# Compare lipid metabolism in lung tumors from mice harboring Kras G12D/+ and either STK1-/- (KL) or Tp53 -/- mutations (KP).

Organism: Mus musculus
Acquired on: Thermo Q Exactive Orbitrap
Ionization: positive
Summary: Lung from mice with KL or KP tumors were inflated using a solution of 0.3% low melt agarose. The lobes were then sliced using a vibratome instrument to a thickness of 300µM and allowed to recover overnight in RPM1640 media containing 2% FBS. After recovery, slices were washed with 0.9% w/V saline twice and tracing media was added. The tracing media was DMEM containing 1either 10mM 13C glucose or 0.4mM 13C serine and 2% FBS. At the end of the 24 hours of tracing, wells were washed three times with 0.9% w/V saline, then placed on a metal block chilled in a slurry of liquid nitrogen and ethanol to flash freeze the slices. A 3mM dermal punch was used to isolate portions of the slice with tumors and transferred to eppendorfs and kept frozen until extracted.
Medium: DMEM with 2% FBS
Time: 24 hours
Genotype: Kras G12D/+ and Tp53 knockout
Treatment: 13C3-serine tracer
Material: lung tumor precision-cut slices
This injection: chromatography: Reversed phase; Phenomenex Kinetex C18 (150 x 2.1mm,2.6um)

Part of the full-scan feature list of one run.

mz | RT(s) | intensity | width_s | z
547.901 | 62 | 1.1e6 | 2 | 1
565.912 | 62 | 8.1e5 | 2 | 1
615.166 | 87 | 7.4e5 | 9 | 1
613.159 | 87 | 1.1e6 | 7 | 1
308.086 | 87 | 6.7e5 | 8 | 2
307.083 | 88 | 8.6e5 | 7 | 2
345.087 | 89 | 1.2e6 | 9 | 1
348.070 | 90 | 3.3e6 | 8 | 1
515.213 | 90 | 1.2e6 | 4 | 1
537.195 | 91 | 1.6e6 | 5 | 1
344.984 | 92 | 8.3e5 | 10 | 1
370.052 | 92 | 7.6e5 | 11 | 1
350.228 | 93 | 9.5e5 | 14 | 1
262.128 | 93 | 9.4e5 | 11 | -
338.050 | 95 | 3.4e6 | 28 | -
453.967 | 95 | 1.0e6 | 12 | 1
312.782 | 96 | 9.8e5 | 10 | -
268.104 | 97 | 3.2e6 | 9 | 1
396.009 | 97 | 1.0e6 | 13 | -
260.027 | 97 | 7.0e5 | 32 | -
571.882 | 97 | 6.6e5 | 9 | -
430.696 | 97 | 2.7e6 | 8 | -
374.735 | 97 | 1.9e6 | 10 | -
314.779 | 97 | 1.8e6 | 9 | -
488.655 | 97 | 1.6e6 | 9 | -
548.611 | 97 | 1.3e6 | 9 | -
271.965 | 97 | 9.8e5 | 19 | -
376.732 | 97 | 8.0e5 | 10 | -
432.693 | 98 | 2.7e6 | 9 | -
372.738 | 98 | 2.4e6 | 9 | -
258.817 | 98 | 2.0e6 | 11 | -
434.690 | 98 | 1.4e6 | 9 | -
492.649 | 98 | 1.2e6 | 8 | -
428.699 | 98 | 1.2e6 | 9 | -
266.136 | 98 | 1.1e6 | 10 | -
370.741 | 98 | 1.1e6 | 10 | -
448.667 | 98 | 1.0e6 | 14 | -
608.566 | 98 | 9.0e5 | 8 | -
254.824 | 98 | 2.8e6 | 11 | -
316.776 | 98 | 1.1e6 | 10 | -
550.608 | 98 | 9.3e5 | 9 | -
604.572 | 98 | 6.7e5 | 9 | -
506.626 | 99 | 1.0e6 | 10 | -
388.712 | 99 | 9.5e5 | 14 | -
256.821 | 99 | 4.0e6 | 12 | -
490.652 | 99 | 1.8e6 | 8 | -
546.613 | 99 | 1.0e6 | 9 | -
504.629 | 99 | 9.7e5 | 10 | -
564.585 | 99 | 8.4e5 | 12 | -
390.709 | 99 | 7.7e5 | 16 | -
338.824 | 99 | 6.6e5 | 16 | -
606.569 | 100 | 9.4e5 | 8 | -
454.741 | 100 | 7.5e5 | 13 | -
280.151 | 100 | 2.2e6 | 8 | 1
278.868 | 100 | 1.2e6 | 16 | -
272.794 | 100 | 1.1e6 | 20 | -
446.670 | 100 | 1.0e6 | 12 | -
536.744 | 100 | 7.0e5 | 12 | -
394.785 | 100 | 6.6e5 | 13 | -
340.047 | 101 | 1.1e6 | 27 | -
396.782 | 101 | 1.1e6 | 14 | -
560.788 | 101 | 1.0e6 | 14 | -
270.797 | 101 | 9.2e5 | 15 | -
418.830 | 101 | 1.3e6 | 16 | -
584.833 | 101 | 1.2e6 | 18 | -
280.865 | 101 | 1.2e6 | 18 | -
478.785 | 101 | 1.0e6 | 14 | -
360.871 | 101 | 9.3e5 | 19 | -
296.125 | 101 | 8.6e5 | 8 | 1
664.839 | 102 | 7.4e5 | 17 | -
724.795 | 102 | 6.9e5 | 13 | -
502.830 | 102 | 1.2e6 | 18 | -
548.922 | 103 | 2.8e6 | 21 | -
442.874 | 103 | 2.5e6 | 19 | -
420.827 | 103 | 1.8e6 | 17 | -
524.877 | 103 | 1.7e6 | 18 | -
305.157 | 103 | 1.7e6 | 26 | -
526.874 | 103 | 1.6e6 | 18 | -
302.912 | 103 | 1.1e6 | 20 | -
690.880 | 103 | 1.0e6 | 17 | -
422.824 | 103 | 9.2e5 | 13 | -
398.779 | 103 | 6.7e5 | 14 | -
261.131 | 103 | 4.5e6 | 25 | -
418.989 | 103 | 8.8e5 | 34 | -
642.791 | 103 | 8.8e5 | 15 | -
466.919 | 104 | 4.7e6 | 20 | 1
274.964 | 104 | 1.6e6 | 22 | -
500.833 | 104 | 1.1e6 | 14 | -
362.868 | 104 | 9.0e5 | 20 | -
434.803 | 104 | 7.2e5 | 18 | -
666.836 | 104 | 9.7e5 | 17 | -
582.836 | 104 | 9.2e5 | 16 | -
446.868 | 104 | 8.0e5 | 19 | -
299.009 | 105 | 6.8e6 | 28 | -
572.966 | 105 | 5.1e6 | 25 | -
384.915 | 105 | 2.7e6 | 21 | -
444.871 | 105 | 2.4e6 | 18 | -
386.912 | 105 | 1.8e6 | 21 | -
598.014 | 105 | 1.3e6 | 30 | -
606.880 | 105 | 1.3e6 | 17 | 1
254.983 | 105 | 1.3e6 | 37 | -
688.883 | 105 | 1.0e6 | 17 | -
436.801 | 105 | 9.1e5 | 20 | -
500.992 | 105 | 8.3e5 | 33 | -
304.909 | 105 | 7.6e5 | 19 | -
468.916 | 105 | 3.0e6 | 21 | -
326.957 | 105 | 1.8e6 | 25 | -
458.848 | 105 | 1.3e6 | 18 | -
491.966 | 105 | 8.6e5 | 24 | -
542.848 | 105 | 7.9e5 | 19 | -
290.938 | 105 | 7.4e5 | 18 | -
545.018 | 106 | 1.2e6 | 26 | -
518.804 | 106 | 7.5e5 | 15 | -
600.807 | 106 | 7.2e5 | 15 | -
408.960 | 106 | 7.9e6 | 25 | 1
654.969 | 106 | 2.8e6 | 24 | 1
630.925 | 106 | 2.1e6 | 19 | 1
484.890 | 106 | 1.3e6 | 19 | -
540.851 | 106 | 8.2e5 | 17 | -
728.902 | 106 | 7.3e5 | 17 | -
622.854 | 106 | 7.2e5 | 16 | -
748.839 | 106 | 7.1e5 | 13 | -
492.960 | 107 | 2.5e6 | 25 | 1
736.972 | 107 | 2.0e6 | 21 | 1
712.928 | 107 | 1.4e6 | 19 | -
400.889 | 107 | 1.2e6 | 19 | -
402.887 | 107 | 9.0e5 | 19 | -
520.974 | 107 | 7.5e5 | 23 | -
746.842 | 107 | 7.5e5 | 14 | -
438.970 | 107 | 7.0e5 | 20 | -
262.925 | 108 | 3.5e6 | 23 | -
550.919 | 108 | 1.8e6 | 21 | 1
460.845 | 108 | 1.1e6 | 19 | -
278.899 | 108 | 6.8e5 | 21 | -
506.937 | 108 | 2.5e6 | 23 | 1
482.893 | 108 | 1.8e6 | 19 | 1
564.896 | 108 | 1.2e6 | 18 | -
624.851 | 108 | 7.6e5 | 16 | -
354.024 | 108 | 7.0e5 | 21 | -
298.025 | 109 | 1.4e6 | 25 | -
670.943 | 109 | 1.1e6 | 17 | -
284.009 | 109 | 9.8e5 | 20 | -
352.005 | 109 | 9.2e5 | 34 | -
426.931 | 109 | 1.0e6 | 22 | -
474.109 | 109 | 8.9e5 | 15 | -
276.902 | 110 | 1.9e6 | 18 | -
656.966 | 110 | 9.3e5 | 24 | -
714.925 | 110 | 9.1e5 | 19 | -
679.014 | 110 | 3.4e6 | 28 | -
377.106 | 110 | 9.6e5 | 20 | -
321.131 | 110 | 8.6e5 | 21 | -
342.931 | 110 | 8.2e5 | 22 | -
424.934 | 111 | 2.7e6 | 23 | -
588.940 | 111 | 1.5e6 | 21 | -
508.934 | 111 | 1.1e6 | 21 | -
646.899 | 111 | 9.5e5 | 17 | -
597.011 | 111 | 8.0e6 | 30 | -
277.105 | 111 | 1.9e6 | 26 | -
553.169 | 111 | 1.5e6 | 21 | -
526.101 | 111 | 1.4e6 | 17 | 1
271.002 | 111 | 7.7e5 | 36 | -
392.105 | 112 | 3.7e6 | 18 | 1
391.121 | 112 | 2.4e6 | 18 | -
326.056 | 112 | 1.9e6 | 28 | -
574.963 | 112 | 1.6e6 | 24 | 1
378.069 | 112 | 2.9e6 | 18 | 1
408.079 | 112 | 1.0e6 | 17 | -
627.021 | 112 | 6.9e5 | 27 | -
680.017 | 112 | 6.6e5 | 29 | -
314.983 | 113 | 1.7e6 | 22 | -
397.171 | 113 | 7.7e5 | 14 | -
340.072 | 113 | 1.6e6 | 27 | -
419.153 | 113 | 1.5e6 | 18 | 1
463.015 | 113 | 1.2e6 | 29 | -
566.893 | 113 | 9.7e5 | 16 | -
328.035 | 113 | 7.3e5 | 25 | -
282.096 | 114 | 1.3e6 | 19 | -
433.168 | 114 | 1.2e6 | 18 | -
619.198 | 114 | 1.0e6 | 18 | -
448.978 | 115 | 5.9e6 | 28 | -
302.074 | 115 | 3.3e6 | 19 | -
448.143 | 115 | 2.5e6 | 19 | 1
444.098 | 115 | 1.8e6 | 17 | -
311.089 | 115 | 1.2e6 | 32 | -
384.077 | 115 | 1.0e6 | 18 | -
355.046 | 115 | 9.7e5 | 20 | -
464.117 | 115 | 6.9e5 | 19 | -
284.993 | 115 | 8.9e5 | 31 | -
290.086 | 115 | 6.7e5 | 29 | -
530.982 | 116 | 4.3e6 | 26 | 1
270.002 | 116 | 4.3e6 | 38 | -
612.985 | 116 | 1.8e6 | 25 | -
694.988 | 116 | 9.3e5 | 21 | 1
464.952 | 116 | 7.6e5 | 25 | -
366.975 | 119 | 3.9e6 | 30 | 1
295.115 | 120 | 7.3e5 | 36 | -
292.960 | 121 | 1.2e6 | 28 | -
390.994 | 121 | 6.7e5 | 34 | -
300.946 | 122 | 1.6e6 | 27 | -
531.002 | 123 | 9.2e5 | 30 | -
